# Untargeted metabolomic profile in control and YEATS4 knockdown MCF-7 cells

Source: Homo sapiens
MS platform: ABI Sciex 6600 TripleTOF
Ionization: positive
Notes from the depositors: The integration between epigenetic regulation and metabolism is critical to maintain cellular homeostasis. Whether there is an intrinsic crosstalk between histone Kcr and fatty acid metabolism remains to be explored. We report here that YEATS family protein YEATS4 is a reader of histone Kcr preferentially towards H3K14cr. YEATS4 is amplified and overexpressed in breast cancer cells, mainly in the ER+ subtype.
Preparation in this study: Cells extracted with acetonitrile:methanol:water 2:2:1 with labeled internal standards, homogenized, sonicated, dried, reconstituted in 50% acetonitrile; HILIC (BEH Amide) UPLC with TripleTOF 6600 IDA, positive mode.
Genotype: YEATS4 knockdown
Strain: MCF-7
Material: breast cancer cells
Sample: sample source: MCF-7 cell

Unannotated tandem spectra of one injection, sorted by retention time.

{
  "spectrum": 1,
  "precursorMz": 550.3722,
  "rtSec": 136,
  "mz": [54.9758, 59.0305, 83.9578, 95.0887, 104.1090, 125.8701, 136.0649, 153.0093, 184.0749, 189.9324, 192.9601, 195.0094, 210.9809, 216.0076, 221.0747, 225.0522, 252.9235, 255.2510, 262.1565, 271.2494, 273.1832, 278.1650, 281.0672, 286.1105, 311.9178, 326.3250, 330.1569, 335.7807, 339.3051, 361.2893, 363.7162, 369.1207, 409.3440, 412.9545, 504.3621, 533.3235],
  "intensity": [3, 3, 3, 3, 6, 3, 6, 3, 100, 3, 3, 6, 3, 3, 3, 3, 3, 3, 3, 3, 3, 3, 3, 3, 3, 3, 3, 3, 6, 12, 3, 3, 3, 3, 6, 9]
}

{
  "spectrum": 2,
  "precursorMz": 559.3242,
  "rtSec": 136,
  "mz": [59.8975, 68.0565, 81.0727, 85.0585, 95.0860, 96.9077, 110.1302, 129.0209, 138.8561, 146.1092, 173.0211, 181.8356, 184.0806, 187.8484, 189.1643, 195.0035, 205.0623, 248.0435, 281.8665, 283.8378, 287.8533, 313.2372, 319.2301, 333.0539, 349.9020, 361.2839, 365.3207, 367.2519, 387.3083, 388.3711, 424.2949, 426.6633, 458.2266, 550.5085, 550.6602, 559.3245],
  "intensity": [10, 10, 10, 10, 10, 10, 10, 10, 10, 10, 10, 10, 31, 10, 10, 21, 10, 10, 10, 10, 10, 10, 10, 10, 10, 10, 10, 10, 100, 10, 10, 10, 10, 21, 21, 21]
}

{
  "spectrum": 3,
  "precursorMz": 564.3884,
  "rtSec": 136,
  "mz": [84.0685, 89.0603, 106.0872, 123.8710, 133.0848, 149.9908, 158.0639, 164.9215, 177.1138, 184.0806, 193.0303, 226.1774, 231.1053, 240.0958, 258.2257, 281.0955, 349.3554, 354.7160, 355.9744, 364.8642, 387.2973, 406.0240, 418.8730, 423.3170, 425.1551, 467.9343, 471.2844, 475.1915, 490.2935, 502.1174, 508.8570, 509.4246, 517.5229, 547.3574, 559.3013, 561.5370],
  "intensity": [3, 7, 3, 3, 3, 3, 3, 3, 3, 100, 3, 3, 3, 3, 7, 3, 3, 3, 3, 3, 3, 3, 3, 7, 3, 3, 3, 3, 3, 3, 3, 3, 3, 3, 7, 3]
}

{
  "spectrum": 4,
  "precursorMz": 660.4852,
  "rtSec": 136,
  "mz": [55.0112, 60.0302, 63.9478, 87.0413, 109.0885, 119.9930, 122.0617, 184.0844, 201.9228, 232.8970, 262.1110, 268.2281, 273.7782, 300.1153, 316.2540, 338.9738, 354.2398, 360.7525, 360.9207, 368.8912, 382.2827, 403.1632, 406.7663, 448.2516, 482.7176, 490.0321, 497.5208, 507.0832, 509.6689, 519.4590, 520.5101, 525.5175, 530.2155, 559.8265, 564.1743, 564.3947],
  "intensity": [9, 9, 9, 9, 9, 9, 9, 77, 9, 9, 9, 9, 9, 9, 9, 9, 9, 9, 9, 9, 28, 9, 9, 9, 9, 9, 9, 9, 9, 100, 9, 9, 9, 9, 9, 9]
}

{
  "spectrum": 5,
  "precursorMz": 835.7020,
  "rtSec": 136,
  "mz": [120.0916, 138.1020, 184.0806, 185.0830, 215.9085, 237.2170, 287.8199, 302.9828, 322.1520, 332.0211, 367.8258, 385.2947, 386.7664, 388.0056, 399.4161, 421.2435, 436.1587, 441.6556, 450.3427, 450.7962, 467.3751, 477.4950, 490.0041, 491.0780, 506.6656, 510.1005, 519.4717, 520.8789, 523.1555, 524.1202, 529.1870, 540.5398, 541.6055, 660.4424, 752.6631, 835.7106],
  "intensity": [9, 9, 100, 18, 9, 9, 9, 9, 9, 9, 9, 9, 9, 9, 9, 9, 9, 9, 9, 9, 9, 18, 9, 9, 9, 9, 27, 9, 9, 9, 9, 9, 9, 18, 18, 97]
}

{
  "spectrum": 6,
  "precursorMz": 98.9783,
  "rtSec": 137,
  "mz": [40.9640, 42.0413, 43.0192, 44.0158, 45.9728, 47.9080, 48.9270, 49.9815, 52.0218, 54.0358, 55.0206, 55.9607, 56.9692, 58.0135, 59.0413, 62.0948, 62.9683, 64.0310, 64.8886, 69.9841, 71.0628, 71.9529, 73.0562, 75.0432, 75.9468, 76.9285, 80.0183, 81.0462, 82.0373, 84.1033, 85.0377, 86.0399, 86.9089, 87.0715, 89.9458, 97.0032],
  "intensity": [12, 14, 43, 14, 12, 12, 12, 14, 12, 43, 43, 14, 14, 12, 14, 12, 14, 12, 12, 14, 29, 14, 14, 12, 12, 12, 12, 100, 43, 12, 12, 12, 12, 12, 14, 14]
}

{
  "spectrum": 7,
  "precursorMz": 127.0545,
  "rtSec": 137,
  "mz": [40.9568, 42.0422, 43.0331, 44.9843, 47.0500, 54.0347, 56.0511, 57.0467, 58.0285, 62.0593, 67.0988, 68.0240, 69.0490, 70.0888, 70.9207, 71.0616, 71.9553, 72.0722, 75.9333, 81.0474, 82.0373, 84.0453, 85.0507, 96.8703, 97.0447, 98.0789, 99.8923, 100.0089, 100.9415, 101.0602, 102.9893, 104.0746, 104.8978, 109.0826, 110.0373, 120.1254],
  "intensity": [16, 13, 16, 13, 13, 31, 16, 13, 13, 13, 13, 16, 13, 16, 13, 13, 16, 13, 13, 31, 16, 16, 100, 16, 16, 13, 13, 13, 13, 13, 13, 13, 13, 47, 16, 16]
}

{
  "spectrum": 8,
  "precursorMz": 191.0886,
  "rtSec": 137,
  "mz": [46.0671, 53.0066, 54.9737, 59.0478, 61.0406, 65.0347, 72.0471, 73.0514, 77.0382, 87.9932, 91.0554, 92.0505, 100.0792, 102.0544, 106.0437, 117.0615, 118.0703, 119.0588, 120.0484, 121.0530, 122.0415, 127.0554, 128.0554, 129.0656, 130.0654, 131.0739, 132.0879, 133.0621, 134.0642, 144.0407, 145.0799, 146.0684, 148.1138, 158.1028, 173.0858, 174.1357],
  "intensity": [6, 6, 6, 11, 6, 6, 6, 6, 11, 6, 11, 11, 6, 6, 6, 6, 23, 6, 11, 11, 6, 6, 23, 11, 29, 11, 11, 6, 11, 6, 100, 23, 23, 11, 17, 11]
}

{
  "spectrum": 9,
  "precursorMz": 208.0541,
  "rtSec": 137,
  "mz": [41.0395, 56.0501, 58.9949, 61.0109, 65.0392, 68.0519, 73.0118, 76.0227, 80.0497, 82.0691, 86.0099, 86.9941, 88.0235, 97.0087, 104.0531, 105.0043, 106.0727, 114.0387, 119.0374, 120.9958, 123.0792, 128.0522, 129.0433, 130.0719, 131.0192, 132.0427, 132.9486, 133.9519, 134.0609, 136.0797, 148.1189, 160.0472, 178.1346, 180.0510, 192.1488, 193.1573],
  "intensity": [2, 27, 9, 100, 2, 7, 9, 4, 9, 9, 4, 7, 4, 4, 2, 7, 2, 11, 2, 2, 2, 2, 2, 2, 4, 2, 4, 2, 2, 2, 4, 9, 4, 4, 11, 19]
}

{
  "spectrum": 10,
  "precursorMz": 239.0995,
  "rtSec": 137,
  "mz": [43.0183, 45.0361, 59.0510, 63.9018, 67.0550, 69.0479, 70.0488, 73.0586, 75.9933, 80.0560, 81.0487, 89.0377, 98.9772, 107.0621, 110.1037, 113.8887, 114.0387, 124.0775, 126.0641, 127.0554, 130.0654, 133.0685, 136.0617, 137.0701, 140.0078, 147.0450, 165.0641, 167.0544, 170.9936, 181.0784, 192.1449, 193.1573, 197.9920, 208.1732, 216.1440, 217.9432],
  "intensity": [25, 50, 50, 25, 25, 25, 25, 25, 25, 25, 50, 25, 100, 25, 25, 50, 25, 25, 25, 25, 25, 50, 25, 25, 25, 25, 25, 25, 21, 25, 25, 50, 25, 100, 25, 25]
}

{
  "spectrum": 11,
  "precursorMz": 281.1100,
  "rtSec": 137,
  "mz": [45.0314, 57.0721, 58.0306, 70.0394, 88.0222, 101.0262, 119.0374, 120.0854, 136.0649, 146.0582, 148.0659, 150.0338, 151.0391, 176.0623, 178.0764, 194.0783, 236.0906, 263.1883],
  "intensity": [2, 2, 2, 2, 2, 8, 2, 4, 100, 2, 24, 6, 5, 2, 9, 4, 13, 2]
}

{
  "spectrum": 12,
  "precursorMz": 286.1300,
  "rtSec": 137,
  "mz": [58.9981, 65.0381, 66.9354, 75.0456, 78.0270, 81.0702, 88.0209, 102.0515, 109.1047, 110.0757, 111.0791, 122.0865, 130.0735, 132.9810, 136.0633, 137.0717, 138.0524, 145.0816, 148.0676, 151.0322, 164.0402, 166.0659, 167.0672, 168.0623, 168.9982, 173.0710, 201.0610, 208.1043, 213.0763, 222.1270, 242.0685, 243.0687, 259.0846, 268.0762, 268.3132, 269.1149],
  "intensity": [16, 16, 16, 16, 16, 32, 16, 16, 16, 16, 32, 16, 49, 16, 95, 16, 16, 16, 16, 32, 100, 16, 32, 16, 16, 16, 16, 16, 16, 16, 16, 16, 16, 16, 16, 16]
}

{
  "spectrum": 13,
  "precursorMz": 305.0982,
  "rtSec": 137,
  "mz": [49.8980, 57.0594, 61.0043, 67.0539, 71.8969, 87.0282, 95.0915, 101.0616, 121.0808, 123.0683, 129.0066, 130.0302, 139.0798, 144.0896, 159.0336, 164.0402, 166.0569, 169.0804, 169.2157, 175.1591, 179.0774, 184.0863, 186.1111, 192.1098, 201.0192, 213.1379, 215.1286, 217.0975, 218.0033, 219.1232, 222.9636, 236.2072, 237.7736, 270.1026, 286.3245, 288.0965],
  "intensity": [6, 7, 7, 7, 7, 7, 7, 7, 7, 7, 7, 7, 7, 7, 100, 7, 7, 7, 7, 7, 7, 7, 7, 7, 7, 6, 6, 7, 6, 6, 7, 6, 6, 7, 7, 7]
}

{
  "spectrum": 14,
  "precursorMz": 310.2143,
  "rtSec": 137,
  "mz": [57.0721, 58.0649, 59.0510, 66.0507, 70.0300, 84.0453, 85.0598, 92.0586, 99.0471, 100.0357, 101.0644, 109.0342, 111.0806, 127.0824, 128.0617, 129.0577, 133.1058, 136.0682, 137.0668, 139.1113, 145.0985, 150.0648, 151.1013, 152.0807, 155.0797, 159.0336, 162.0536, 174.0708, 180.0699, 198.0830, 208.1489, 219.1128, 236.1381, 254.1587, 292.2092, 310.2125],
  "intensity": [31, 10, 10, 10, 10, 21, 10, 10, 21, 21, 21, 10, 10, 10, 21, 10, 21, 10, 10, 10, 10, 10, 10, 21, 10, 21, 10, 21, 66, 31, 31, 21, 41, 21, 21, 100]
}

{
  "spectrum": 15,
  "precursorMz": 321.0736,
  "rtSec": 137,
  "mz": [57.0721, 91.0568, 100.0441, 130.0670, 133.0475, 137.1375, 180.0755, 199.0891, 200.9514, 201.1348, 201.7771, 202.8125, 204.9375, 206.1242, 210.0958, 213.9121, 214.0992, 215.0235, 215.1554, 216.2721, 223.2092, 224.0393, 228.2300, 229.0907, 230.0020, 230.8468, 233.0793, 233.9039, 236.1165, 237.1607, 238.1920, 240.7779, 285.8206, 286.8527, 310.2100, 311.0323],
  "intensity": [100, 50, 50, 50, 50, 50, 50, 43, 43, 43, 43, 43, 50, 43, 43, 43, 43, 43, 43, 43, 43, 43, 50, 43, 50, 43, 43, 43, 50, 43, 43, 43, 50, 50, 100, 50]
}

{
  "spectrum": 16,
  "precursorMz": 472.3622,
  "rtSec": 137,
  "mz": [60.0847, 67.0585, 71.0889, 79.0557, 81.0702, 85.0313, 91.0635, 93.0754, 95.0874, 105.0691, 107.0883, 109.1003, 117.0798, 119.0910, 121.1055, 131.0868, 135.1240, 144.1116, 145.1104, 147.0842, 153.9617, 159.1169, 161.0997, 172.1331, 173.1468, 175.1145, 183.0942, 197.1367, 199.1129, 201.1328, 213.1666, 223.9657, 226.0696, 230.2536, 235.0919, 472.3681],
  "intensity": [9, 4, 4, 4, 13, 46, 4, 9, 9, 9, 9, 4, 4, 9, 9, 4, 4, 9, 9, 4, 4, 9, 4, 4, 4, 4, 4, 4, 4, 4, 4, 4, 4, 4, 4, 100]
}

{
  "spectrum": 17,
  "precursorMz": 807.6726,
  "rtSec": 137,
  "mz": [79.9643, 86.0998, 95.0887, 97.9022, 121.1024, 124.0306, 145.0647, 151.8416, 157.1024, 182.2262, 184.0825, 185.0811, 186.1955, 199.1843, 241.9220, 334.0601, 413.3430, 439.8234, 472.3681, 472.4719, 518.9146, 534.3073, 570.9542, 593.8873, 604.8214, 666.5602, 726.5446, 731.9337, 748.4587, 751.9308, 780.4791, 789.5355, 789.6579, 793.4775, 800.2773, 807.6771],
  "intensity": [3, 6, 3, 3, 3, 3, 3, 3, 3, 3, 100, 6, 3, 3, 3, 3, 3, 3, 12, 3, 3, 6, 3, 3, 3, 6, 3, 3, 3, 3, 3, 3, 3, 3, 3, 58]
}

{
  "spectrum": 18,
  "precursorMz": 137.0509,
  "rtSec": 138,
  "mz": [40.0231, 40.9477, 42.0185, 44.0400, 44.9060, 49.9665, 55.0330, 66.9157, 67.0273, 68.0146, 70.8815, 72.0219, 74.9919, 76.9123, 77.0442, 78.0442, 82.0460, 83.0151, 84.0014, 92.0072, 93.0332, 94.0444, 95.0543, 104.0945, 106.0493, 109.0619, 109.9104, 110.0371, 110.8864, 110.9915, 113.0441, 117.8869, 119.0402, 120.0451, 122.0956, 137.0500],
  "intensity": [11, 10, 10, 10, 10, 10, 23, 10, 23, 11, 10, 10, 10, 10, 11, 11, 34, 11, 11, 11, 34, 46, 11, 10, 10, 11, 10, 87, 10, 10, 10, 10, 100, 65, 11, 92]
}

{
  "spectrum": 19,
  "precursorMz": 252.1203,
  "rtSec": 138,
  "mz": [73.0285, 99.0470, 117.0598, 119.0371, 136.0663],
  "intensity": [2, 3, 2, 3, 100]
}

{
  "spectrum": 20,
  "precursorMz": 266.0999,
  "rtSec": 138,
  "mz": [136.0663, 266.0981],
  "intensity": [100, 5]
}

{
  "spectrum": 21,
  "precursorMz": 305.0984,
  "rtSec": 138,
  "mz": [68.0656, 69.0349, 73.0285, 95.0940, 98.9533, 113.0651, 119.0402, 120.0852, 123.0587, 136.0630, 136.9793, 159.0333, 174.9245, 181.9850, 188.7853, 190.9775, 192.0627, 195.0326, 196.0506, 196.9095, 200.1987, 201.1563, 202.8521, 202.9782, 206.1904, 206.9721, 208.8324, 209.0456, 212.8873, 234.0776, 244.1145, 257.2753, 258.1123, 266.1004, 268.2460, 289.7251],
  "intensity": [6, 6, 13, 6, 6, 6, 13, 6, 6, 80, 6, 100, 6, 6, 5, 5, 5, 5, 5, 5, 5, 5, 5, 5, 5, 5, 5, 5, 6, 6, 6, 6, 6, 13, 6, 6]
}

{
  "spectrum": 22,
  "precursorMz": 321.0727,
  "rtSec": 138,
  "mz": [55.0007, 57.0497, 89.0508, 92.0476, 124.9115, 137.1011, 147.8895, 149.0368, 159.0298, 186.0360, 188.0561, 190.0851, 202.0443, 203.1184, 204.1171, 205.0237, 208.9948, 210.8478, 211.2684, 212.0801, 222.1476, 224.1630, 227.0104, 228.0301, 228.2339, 238.2328, 243.1033, 243.9565, 245.0882, 245.2577, 265.9560, 288.0530, 294.1578, 300.8577, 304.1232, 321.0702],
  "intensity": [50, 50, 50, 50, 50, 50, 50, 100, 100, 50, 50, 50, 43, 43, 43, 43, 43, 43, 43, 43, 43, 43, 43, 43, 43, 43, 43, 43, 43, 43, 50, 50, 50, 50, 50, 50]
}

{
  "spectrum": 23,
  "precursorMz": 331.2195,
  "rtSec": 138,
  "mz": [67.0549, 69.0699, 76.0238, 81.0713, 83.0868, 86.0097, 87.0307, 91.0566, 93.0711, 95.0872, 97.0141, 107.0881, 109.1045, 113.0471, 122.0304, 132.0134, 137.0435, 163.1519, 173.1373, 175.1532, 191.1523, 193.1667, 210.1932, 223.1541, 225.1404, 227.1523, 234.1894, 240.1956, 251.1582, 268.1838, 269.1674, 280.2027, 285.2121, 286.1932, 314.1924, 331.2194],
  "intensity": [3, 4, 7, 7, 4, 6, 4, 3, 6, 8, 19, 3, 6, 3, 3, 5, 11, 4, 6, 5, 3, 3, 100, 4, 7, 3, 4, 4, 26, 72, 4, 3, 9, 31, 15, 8]
}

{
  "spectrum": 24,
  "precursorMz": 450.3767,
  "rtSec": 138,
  "mz": [44.0521, 57.0359, 60.0824, 69.0723, 71.8896, 81.0751, 83.0881, 85.0337, 91.0552, 93.0725, 95.0913, 97.0764, 113.9230, 121.1038, 123.0868, 127.0441, 135.1123, 144.1147, 149.1037, 157.0880, 172.0922, 182.0874, 241.8931, 248.0165, 261.0513, 313.1520, 321.9824, 360.0822, 369.7088, 379.6569, 380.9669, 384.8885, 405.8703, 432.2776, 433.2278, 450.3717],
  "intensity": [6, 6, 12, 6, 6, 6, 6, 68, 6, 6, 6, 6, 6, 6, 12, 6, 6, 6, 6, 6, 6, 6, 6, 6, 6, 6, 6, 6, 6, 6, 6, 6, 6, 12, 12, 100]
}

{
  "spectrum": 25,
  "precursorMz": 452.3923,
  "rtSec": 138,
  "mz": [45.0351, 60.0781, 61.9430, 81.0346, 85.0324, 86.1010, 97.1082, 120.0852, 121.1007, 133.0861, 136.0663, 144.1062, 174.0649, 233.1196, 235.2660, 241.0545, 242.0024, 279.1897, 280.2850, 281.0761, 291.2821, 303.0801, 311.2301, 320.2548, 328.0962, 329.0286, 332.1024, 334.9487, 350.1432, 354.1465, 359.6689, 362.4381, 399.9407, 446.3158, 450.3658, 452.3931],
  "intensity": [10, 10, 8, 19, 53, 10, 10, 57, 10, 10, 10, 10, 10, 10, 10, 10, 10, 10, 10, 10, 10, 10, 10, 10, 8, 8, 8, 8, 10, 10, 10, 10, 10, 10, 19, 100]
}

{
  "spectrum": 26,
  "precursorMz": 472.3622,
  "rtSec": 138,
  "mz": [60.0802, 67.0572, 76.9468, 79.0556, 81.0726, 85.0311, 95.0927, 105.0761, 107.0895, 109.1074, 117.0704, 119.0939, 121.1068, 131.0640, 133.1153, 135.1221, 137.0500, 144.1028, 145.1033, 147.1197, 155.0042, 159.1219, 161.1404, 175.1569, 182.8334, 187.1610, 196.8937, 201.1244, 201.9724, 205.0619, 209.1330, 217.1364, 228.1786, 231.1497, 452.3752, 472.3580],
  "intensity": [16, 8, 4, 8, 8, 47, 8, 8, 8, 8, 8, 8, 4, 4, 4, 8, 4, 4, 4, 8, 4, 4, 12, 4, 4, 4, 4, 4, 4, 4, 4, 4, 4, 4, 8, 100]
}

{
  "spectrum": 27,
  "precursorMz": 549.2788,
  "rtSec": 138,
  "mz": [73.8800, 117.0780, 137.1619, 166.9524, 173.8536, 184.0764, 210.9825, 217.9137, 237.1581, 278.8774, 282.3333, 298.0828, 317.3741, 324.8662, 335.3321, 337.9416, 338.0475, 339.3044, 395.2609, 399.0868, 400.2865, 400.8997, 401.2121, 401.8119, 404.1790, 418.2166, 419.1972, 420.8389, 457.2184, 472.3641, 475.2274, 493.2470, 523.7621, 531.2667, 534.1991, 549.2716],
  "intensity": [7, 7, 7, 7, 7, 14, 62, 7, 7, 7, 7, 7, 7, 7, 6, 6, 6, 21, 7, 7, 6, 6, 6, 6, 7, 7, 7, 7, 51, 35, 14, 35, 7, 7, 7, 100]
}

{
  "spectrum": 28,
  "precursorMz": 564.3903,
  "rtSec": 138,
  "mz": [45.0351, 60.0781, 82.0588, 87.0464, 99.9947, 104.1131, 125.0010, 133.0910, 177.1209, 184.0783, 187.2187, 201.1125, 210.1667, 212.7683, 215.8275, 221.1412, 229.8056, 236.1593, 285.9412, 292.1270, 330.2329, 339.2915, 367.0869, 372.2939, 409.9035, 441.9975, 452.9672, 457.2094, 475.2151, 493.2408, 522.6981, 526.7737, 544.2143, 547.3235, 549.2914, 549.5022],
  "intensity": [9, 4, 4, 4, 4, 9, 4, 4, 4, 100, 4, 4, 4, 4, 4, 4, 4, 4, 9, 4, 4, 4, 4, 4, 4, 4, 4, 4, 4, 4, 4, 4, 4, 4, 4, 4]
}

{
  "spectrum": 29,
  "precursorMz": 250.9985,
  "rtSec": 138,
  "mz": [57.0710, 59.0541, 62.0625, 71.0899, 78.9806, 82.0155, 85.1024, 92.0557, 95.0625, 97.0113, 98.9784, 99.0861, 102.0414, 110.0784, 122.0971, 125.1158, 136.0450, 137.0517, 139.1027, 145.0153, 147.0567, 149.0265, 178.1398, 188.0869, 189.0461, 190.8707, 191.0493, 191.9615, 192.1445, 194.0721, 196.9706, 212.2459, 223.9821, 230.2660, 233.1475, 234.1249],
  "intensity": [13, 13, 7, 7, 7, 7, 7, 7, 7, 7, 7, 7, 7, 7, 7, 7, 7, 26, 7, 7, 7, 13, 13, 6, 6, 6, 7, 6, 6, 6, 64, 13, 100, 20, 7, 7]
}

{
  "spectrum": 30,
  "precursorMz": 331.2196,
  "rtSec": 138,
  "mz": [67.0561, 76.0226, 81.0726, 86.0084, 87.0280, 93.0725, 95.0899, 97.0127, 98.9868, 107.0895, 109.1059, 116.0554, 121.1022, 127.0599, 132.0166, 137.0451, 151.0595, 163.1537, 173.1373, 191.1484, 208.1769, 210.1932, 211.1724, 223.1646, 225.1361, 227.1587, 233.1411, 234.1916, 240.1868, 251.1559, 252.2038, 268.1815, 285.2074, 286.1979, 314.1899, 331.2220],
  "intensity": [3, 5, 10, 7, 7, 5, 10, 17, 3, 3, 7, 2, 2, 3, 8, 12, 4, 3, 6, 6, 3, 100, 2, 3, 7, 3, 3, 5, 8, 25, 3, 80, 6, 34, 18, 7]
}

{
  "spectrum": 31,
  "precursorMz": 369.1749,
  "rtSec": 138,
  "mz": [76.0226, 81.0738, 95.0872, 97.0071, 121.1038, 131.0898, 132.0166, 134.0298, 137.0418, 139.0497, 141.0822, 144.0708, 149.1329, 151.0544, 160.2087, 164.0831, 173.1447, 174.8390, 175.1495, 181.1537, 191.1445, 208.1708, 210.1932, 225.1383, 227.1481, 234.1916, 236.2089, 240.1934, 241.1461, 251.1671, 252.2060, 268.1769, 285.2169, 286.1956, 314.1874, 331.2117],
  "intensity": [11, 16, 16, 11, 11, 5, 5, 5, 11, 5, 5, 5, 11, 5, 5, 5, 5, 11, 5, 5, 11, 11, 80, 16, 5, 22, 5, 11, 5, 22, 16, 100, 11, 57, 45, 16]
}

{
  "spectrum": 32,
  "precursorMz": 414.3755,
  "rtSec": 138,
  "mz": [44.0475, 60.0824, 71.0864, 81.0726, 85.0285, 95.0899, 97.1040, 99.1155, 136.0630, 144.1045, 155.1862, 159.0635, 172.9653, 225.2669, 268.2575, 271.2790, 279.1051, 282.9926, 291.1022, 292.1390, 299.0833, 300.8114, 301.2601, 301.8214, 302.8575, 303.0923, 304.6749, 305.3425, 305.6717, 306.0428, 330.2635, 336.1278, 355.2926, 358.9470, 377.6878, 396.1387],
  "intensity": [4, 15, 7, 4, 100, 4, 7, 4, 7, 4, 4, 4, 4, 4, 4, 4, 11, 4, 4, 4, 3, 3, 3, 4, 3, 3, 3, 3, 3, 3, 4, 4, 30, 4, 4, 4]
}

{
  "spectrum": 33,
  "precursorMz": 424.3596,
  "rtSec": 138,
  "mz": [43.0533, 60.0802, 69.0676, 85.0285, 86.9979, 97.1013, 111.1278, 123.1211, 133.0894, 135.0469, 144.1163, 147.1265, 159.0741, 214.1091, 222.1895, 239.1556, 275.2306, 277.9418, 278.1644, 279.0911, 287.2069, 293.3316, 293.7747, 295.3425, 313.1769, 319.2094, 319.6640, 322.0404, 323.0197, 324.7218, 325.2412, 325.9690, 326.3192, 327.3940, 389.1546, 414.3771],
  "intensity": [11, 21, 11, 100, 11, 11, 11, 11, 11, 11, 11, 11, 11, 21, 11, 11, 11, 9, 9, 9, 11, 9, 9, 9, 11, 9, 9, 9, 9, 9, 11, 9, 11, 9, 11, 32]
}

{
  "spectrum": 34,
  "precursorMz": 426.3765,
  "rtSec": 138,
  "mz": [60.0813, 85.0298, 97.1040, 144.1062, 241.1527, 247.2491, 265.2643, 297.2148, 367.3024, 426.3722],
  "intensity": [30, 100, 3, 11, 2, 3, 4, 4, 7, 95]
}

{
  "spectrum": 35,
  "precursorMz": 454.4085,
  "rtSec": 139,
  "mz": [60.0835, 81.0713, 83.0881, 85.0298, 97.1027, 120.0836, 144.1062, 157.0546, 227.1417, 241.1461, 265.0629, 269.1790, 282.2979, 283.2007, 293.3003, 297.2172, 311.2474, 325.2538, 339.2527, 367.2970, 395.3280, 426.3752, 454.4130],
  "intensity": [10, 3, 3, 100, 5, 3, 6, 5, 3, 3, 3, 6, 6, 3, 3, 3, 3, 6, 3, 6, 12, 50, 99]
}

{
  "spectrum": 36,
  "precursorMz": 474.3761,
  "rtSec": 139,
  "mz": [45.9622, 60.0802, 67.0549, 81.0713, 85.0298, 93.0766, 95.0899, 97.0293, 109.1045, 119.0939, 121.0852, 128.9872, 136.9941, 147.1112, 155.0164, 163.1537, 170.9731, 175.1588, 189.1349, 195.0208, 215.1818, 219.9911, 232.1957, 233.1539, 237.2360, 265.1156, 297.2124, 322.1136, 325.2513, 339.2501, 340.3952, 340.7323, 359.0588, 361.1443, 395.3364, 454.4011],
  "intensity": [7, 21, 7, 14, 43, 7, 14, 7, 7, 7, 7, 7, 7, 7, 7, 21, 7, 7, 7, 14, 7, 7, 7, 7, 7, 7, 7, 7, 7, 7, 7, 7, 7, 21, 14, 100]
}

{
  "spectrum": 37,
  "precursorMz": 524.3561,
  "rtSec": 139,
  "mz": [85.0285, 86.0997, 95.0680, 133.1769, 182.9703, 184.0802, 187.0802, 191.9303, 228.9882, 249.1621, 252.1168, 319.0688, 356.3636, 360.8560, 361.0936, 362.7459, 365.4248, 367.4047, 367.8332, 368.8230, 368.9742, 369.7791, 371.8873, 372.4268, 372.7388, 389.1546, 407.0717, 411.3816, 437.3180, 438.1266, 474.2138, 474.3730, 483.0718, 495.1622, 510.5980, 524.3541],
  "intensity": [4, 7, 4, 4, 4, 100, 4, 4, 4, 4, 7, 4, 3, 3, 3, 3, 4, 3, 3, 3, 3, 3, 3, 3, 3, 4, 4, 15, 4, 4, 7, 11, 4, 4, 4, 11]
}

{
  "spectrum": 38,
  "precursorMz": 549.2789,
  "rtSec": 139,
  "mz": [97.0777, 184.0879, 186.0456, 205.1847, 208.9969, 209.9753, 210.9866, 219.0916, 228.9839, 236.1873, 237.2274, 254.0888, 267.1009, 285.0033, 289.2349, 321.2213, 337.8718, 339.3122, 341.3318, 348.8506, 355.3323, 360.2742, 392.0348, 396.0548, 401.9190, 411.3844, 419.1570, 457.2245, 475.2427, 488.7316, 493.2439, 507.6109, 523.8136, 524.3477, 524.4507, 531.2344],
  "intensity": [8, 16, 8, 8, 8, 8, 41, 8, 8, 8, 8, 8, 8, 8, 8, 16, 8, 25, 8, 7, 8, 8, 8, 8, 8, 8, 8, 100, 16, 8, 25, 8, 8, 16, 8, 8]
}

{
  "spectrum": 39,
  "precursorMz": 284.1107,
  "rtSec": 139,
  "mz": [73.0285, 136.0679, 137.0500, 138.0555, 148.0690, 152.0353, 192.0588, 210.0750, 211.0845, 266.2953],
  "intensity": [4, 100, 9, 9, 5, 4, 4, 4, 4, 4]
}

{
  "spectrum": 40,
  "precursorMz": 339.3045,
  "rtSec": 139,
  "mz": [41.0377, 43.0551, 55.0559, 57.0349, 61.0119, 67.0572, 69.0711, 71.0911, 79.0568, 81.0700, 83.0855, 85.0661, 93.0806, 95.0872, 97.1027, 101.0656, 104.0543, 107.0895, 109.1030, 111.1218, 120.0836, 121.1022, 123.1226, 125.1032, 135.1171, 136.0647, 138.0522, 146.0698, 149.1346, 163.1536, 166.0964, 175.8867, 235.0547, 265.2666, 284.0621, 339.3044],
  "intensity": [20, 15, 24, 24, 10, 42, 100, 15, 15, 59, 77, 15, 15, 64, 84, 10, 20, 15, 24, 20, 41, 29, 15, 10, 24, 15, 15, 10, 20, 10, 10, 10, 10, 10, 10, 43]
}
